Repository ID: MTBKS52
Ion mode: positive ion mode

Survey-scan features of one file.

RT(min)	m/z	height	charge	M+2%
11.47	563.173	5.5e1	-	-
11.47	247.057	4.2e1	-	-
11.47	533.209	4.1e1	-	-
11.47	443.175	3.3e1	-	-
11.47	1569.676	2.9e1	-	-
11.47	1032.490	2.8e1	-	-
11.47	300.975	2.5e1	-	-
11.47	1487.771	1.9e1	-	-
11.47	993.493	5.6e1	-	-
11.47	560.179	5.3e1	-	-
11.47	534.212	4.7e1	-	-
11.47	1062.417	4.6e1	-	-
11.47	211.037	4.3e1	-	-
11.47	1068.413	3.8e1	-	-
11.47	1033.483	3.1e1	-	-
11.47	562.164	2.8e1	-	-
11.47	1571.686	2.6e1	-	-
11.47	1004.529	2.4e1	-	-
11.47	1570.652	2.3e1	-	-
11.47	564.186	2.1e1	-	-
11.47	524.200	1.9e1	-	-
11.47	1573.679	1.8e1	-	-
11.48	1067.428	6.6e1	-	-
11.48	1035.454	3.9e1	1	86
11.48	1488.775	3.4e1	-	-
11.48	275.200	3.0e1	-	-
11.48	1005.518	2.3e1	1	-
11.48	370.168	2.0e1	-	-
11.48	534.705	1.7e1	-	-
11.49	471.247	6.7e1	-	-
11.49	471.136	4.6e1	-	-
11.49	392.184	4.5e1	-	-
11.49	467.122	4.3e1	-	-
11.49	410.199	4.2e1	-	-
11.49	916.440	1.9e1	-	-
11.50	563.185	4.8e1	-	-
11.50	535.218	2.6e1	-	-
11.50	530.253	2.4e1	-	-
11.50	1462.849	2.1e1	-	-
11.50	352.154	1.5e1	-	-
11.51	524.722	1.7e1	-	-
11.52	527.765	2.5e1	-	-
11.52	516.770	1.8e1	-	-
11.53	1079.494	2.3e1	1	-
11.53	115.962	1.8e1	-	-
11.53	1082.509	1.7e1	-	-
11.53	540.744	2.5e1	-	-
11.53	128.956	2.0e1	-	-
11.54	288.633	6.9e1	-	-
11.54	240.096	4.7e1	-	-
11.54	278.623	3.4e1	-	-
11.54	1061.630	2.7e1	-	-
11.55	287.630	8.0e1	-	-
11.55	549.288	8.0e1	-	-
11.55	543.310	5.5e1	-	-
11.55	619.252	5.1e1	-	-
11.55	520.881	3.7e1	-	-
11.55	806.455	3.4e1	-	-
11.55	808.952	3.2e1	-	-
11.55	576.258	3.1e1	-	-
11.55	104.107	2.8e1	-	-
11.55	1128.525	2.3e1	-	-
11.55	184.988	2.2e1	-	-
11.55	1129.544	1.5e1	-	-
11.56	549.797	4.1e1	-	-
11.56	141.965	3.0e1	-	-
11.56	337.165	1.8e1	-	-
11.56	1121.552	1.6e1	-	-
11.57	545.789	5.6e1	-	-
11.57	287.124	3.1e1	-	-
11.57	100.512	2.1e1	-	-
11.58	572.240	3.0e1	-	-
11.58	113.014	1.5e1	-	-
11.58	113.967	2.7e1	-	-
11.58	603.242	2.3e1	-	-
11.58	535.216	1.8e1	-	-
11.59	596.301	5.0e1	-	-
11.59	1151.504	3.7e1	-	-
11.59	405.265	3.3e1	-	-
11.59	634.188	3.1e1	-	-
11.59	1152.489	2.4e1	-	-
11.60	633.196	8.8e1	-	-
11.60	355.269	6.2e1	-	-
11.60	1147.503	6.2e1	-	-
11.60	637.197	4.7e1	-	-
11.60	1151.525	4.3e1	-	-
11.60	601.260	3.6e1	-	-
11.60	506.278	2.0e1	-	-
11.60	158.000	2.0e1	-	-
11.60	639.196	1.8e1	-	-
11.61	802.416	3.5e1	-	-
11.61	1146.501	3.3e1	-	-
11.61	540.288	3.0e1	-	-
11.61	1087.523	1.9e1	-	-
11.62	553.276	5.4e1	-	-
11.62	802.437	3.1e1	2	-
11.62	1057.570	2.9e1	2	-
11.62	465.194	2.1e1	-	-
11.62	505.206	1.6e1	-	-
11.63	801.929	6.6e1	-	-
11.63	1083.533	6.5e1	-	-
11.63	1082.534	5.3e1	-	-
11.63	471.226	4.9e1	-	-
11.63	286.117	4.6e1	-	-
11.63	1046.651	4.4e1	-	-
11.63	407.183	4.3e1	-	-
11.63	229.145	2.7e1	-	-
11.63	1029.630	2.3e1	-	-
11.63	602.382	1.5e1	-	-
11.64	547.366	8.2e1	-	-
11.64	610.247	4.2e1	-	-
11.64	311.029	4.0e1	-	-
11.64	309.028	4.0e1	-	-
11.64	554.267	2.7e1	-	-
11.64	492.312	3.0e1	-	-
11.65	366.305	3.0e1	-	-
11.66	309.204	3.5e1	-	-
11.66	115.965	2.6e1	-	-
11.67	338.280	6.0e1	-	-
11.68	619.281	4.7e1	-	-
11.68	158.004	2.2e1	-	-
11.69	141.960	4.3e1	-	-
11.69	249.185	1.6e1	-	-
11.70	598.295	7.2e1	1	-
11.70	651.218	3.8e1	-	-
11.70	111.519	3.1e1	-	-
11.72	128.952	2.7e1	-	-
11.72	335.251	2.3e1	-	-
11.74	140.996	1.9e1	-	-
11.75	335.146	3.7e1	-	-
11.75	143.958	2.8e1	-	-
11.75	113.015	2.0e1	-	-
11.76	353.165	2.4e1	-	-
11.78	504.270	4.6e1	-	-
11.79	350.149	2.1e1	-	-
11.80	113.965	4.5e1	-	-
11.80	143.961	3.0e1	-	-
11.80	261.224	2.9e1	-	-
11.80	306.280	2.5e1	-	-
11.80	436.171	2.0e1	-	-
11.80	333.151	1.9e1	-	-
11.81	1103.780	1.8e1	-	-
11.81	130.971	1.8e1	-	-
11.81	165.983	1.7e1	-	-
11.81	241.887	1.7e1	-	-
11.83	158.963	6.1e1	-	-
11.83	313.275	1.8e1	-	-
11.84	494.316	3.7e1	-	-
11.86	130.967	2.1e1	-	-
11.87	139.989	4.5e1	-	-
11.88	112.517	2.6e1	-	-
11.90	465.263	3.3e1	-	-
11.90	530.243	2.3e1	-	-
11.91	529.251	6.0e1	-	-
11.91	939.478	3.0e1	-	-
11.91	282.098	1.5e1	-	-
11.91	508.279	5.9e1	-	-
11.92	261.224	6.4e1	-	-
11.92	563.186	2.7e1	-	-
11.92	660.474	2.5e1	-	-
11.92	165.985	1.7e1	-	-
11.93	261.221	7.0e1	1	-
11.93	491.159	1.4e1	-	-
11.94	415.224	5.8e1	-	-
11.94	434.234	3.7e1	-	-
11.95	616.457	3.9e1	-	-
11.95	309.215	1.5e1	-	-
11.98	572.437	6.7e1	-	-
11.98	128.954	2.3e1	-	-
12.00	573.429	2.6e1	-	-
12.01	110.018	3.6e1	-	-
12.01	349.290	2.0e1	-	-
12.02	141.961	4.2e1	-	-
12.02	145.955	1.5e1	-	-
12.02	139.990	4.9e1	-	-
12.02	533.361	4.7e1	1	-
12.02	511.388	3.3e1	-	-
12.02	140.993	1.8e1	-	-
12.02	677.360	1.6e1	-	-
12.03	511.377	3.2e1	-	-
12.04	467.356	6.3e1	-	-
12.04	672.400	2.1e1	-	-
12.05	441.355	5.3e1	1	-
12.05	397.337	3.7e1	-	-
12.05	490.349	2.1e1	-	-
12.05	261.226	2.0e1	-	-
12.05	505.300	1.6e1	-	-
12.06	291.252	8.4e1	-	-
12.06	498.400	5.2e1	-	-
12.06	677.347	1.6e1	-	-
12.08	371.285	3.3e1	-	-
12.08	417.259	2.0e1	-	-
12.08	358.269	4.9e1	-	-
12.08	111.519	2.9e1	-	-
12.09	113.017	2.0e1	-	-
12.09	158.004	1.8e1	-	-
12.09	128.949	1.8e1	-	-
12.09	241.882	1.5e1	-	-
12.12	141.964	5.2e1	-	-
12.12	113.964	3.7e1	-	-
